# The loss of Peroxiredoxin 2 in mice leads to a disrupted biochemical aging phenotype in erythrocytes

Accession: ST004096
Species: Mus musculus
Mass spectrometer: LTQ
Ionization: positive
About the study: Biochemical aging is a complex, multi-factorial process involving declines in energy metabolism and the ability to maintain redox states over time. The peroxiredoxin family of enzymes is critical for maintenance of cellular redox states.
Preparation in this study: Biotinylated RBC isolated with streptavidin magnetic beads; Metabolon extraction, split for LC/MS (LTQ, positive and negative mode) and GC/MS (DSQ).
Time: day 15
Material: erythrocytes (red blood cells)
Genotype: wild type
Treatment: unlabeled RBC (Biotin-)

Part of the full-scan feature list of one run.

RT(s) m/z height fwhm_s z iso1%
311 354.2 1.4e7 2 1 18
311 359.3 4.9e6 2 1 20
311 336.9 6.2e5 3 1 20
311 336.3 1.3e5 2 - -
311 794.2 9.7e4 2 1 32
311 384.2 2.3e5 2 - -
311 389.3 2.1e5 2 1 30
311 732.3 1.5e5 2 - -
312 647.0 2.0e6 1 1 35
312 377.4 4.2e5 2 - -
312 376.4 1.8e5 2 - -
312 378.8 1.2e5 1 1 31
312 764.4 1.0e5 3 1 45
312 375.3 9.2e4 2 - -
312 341.3 8.9e4 2 - -
312 324.3 2.6e7 2 1 22
312 346.3 2.8e6 2 1 25
312 669.2 1.6e6 2 1 44
312 646.3 5.5e5 2 - -
312 668.3 4.0e5 2 - -
312 345.4 3.1e5 2 - -
312 322.4 1.9e5 2 - -
312 383.0 1.6e5 2 - -
312 763.8 1.3e5 1 - -
312 645.2 1.2e5 2 - -
312 837.1 1.1e5 3 - -
312 776.6 9.9e4 2 - -
312 321.3 7.6e4 2 - -
313 746.3 1.2e6 2 1 36
313 768.4 1.2e5 2 1 47
313 778.0 2.6e5 2 1 28
313 276.0 8.0e4 2 - -
314 198.1 1.2e5 28 - -
314 760.3 1.4e5 2 1 50
314 445.4 9.8e4 6 - -
314 362.1 9.2e4 4 - -
314 260.1 3.6e5 2 1 22
314 243.1 1.9e5 2 - -
314 297.2 1.6e5 2 1 29
314 292.0 1.5e5 2 1 22
314 367.3 1.5e5 2 - -
314 660.2 8.5e4 2 1 40
314 439.6 8.2e4 3 - -
314 832.2 7.3e4 20 - -
315 358.0 9.2e4 3 - -
315 365.3 6.6e4 2 - -
315 423.1 2.3e5 5 1 41
315 856.7 8.0e4 4 - -
315 546.3 7.3e4 2 - -
316 435.7 3.1e5 5 - -
316 774.3 2.0e5 2 1 37
316 863.0 1.7e5 3 1 47
316 857.2 1.2e5 3 - -
316 368.3 1.0e5 3 1 28
316 852.7 1.0e5 5 - -
316 857.6 8.1e4 5 - -
316 478.9 6.9e4 6 - -
316 272.1 6.9e4 4 - -
317 329.9 8.8e5 2 1 15
317 322.3 2.6e5 2 - -
317 313.0 2.3e5 2 1 23
317 372.0 1.3e5 2 1 29
317 747.4 1.1e5 2 - -
317 753.9 8.0e4 2 1 28
317 746.4 7.3e4 2 - -
317 419.1 1.1e6 5 1 26
317 858.9 4.2e5 4 1 55
317 441.3 3.1e5 5 1 37
317 435.2 3.0e5 5 - -
317 853.4 1.8e5 3 1 52
317 329.3 1.6e5 2 - -
317 335.3 1.6e5 2 - -
317 436.7 9.3e4 5 - -
317 336.3 7.2e4 2 - -
317 477.9 1.8e5 5 - -
317 853.9 1.1e5 3 - -
317 434.2 8.8e4 4 - -
317 290.1 7.6e4 2 - -
318 279.0 8.3e5 1 1 19
318 337.9 1.5e5 1 - -
318 301.2 1.5e5 2 - -
318 718.9 1.2e5 2 1 53
318 386.2 1.1e5 3 - -
318 295.2 7.6e4 3 - -
318 296.1 6.6e4 1 - -
318 376.1 1.3e5 2 - -
318 273.4 1.2e5 3 - -
318 257.1 2.7e5 2 1 22
318 311.3 2.1e5 2 1 25
318 399.2 1.8e5 2 - -
318 728.8 1.0e5 2 - -
318 421.2 9.4e4 6 - -
319 274.1 6.2e5 2 1 17
319 305.9 1.1e5 2 - -
319 394.5 1.5e5 7 - -
319 200.2 8.3e4 4 - -
321 376.0 1.4e5 2 1 40
321 833.4 8.9e4 15 - -
321 381.2 8.2e4 4 - -
321 292.1 8.1e4 2 - -
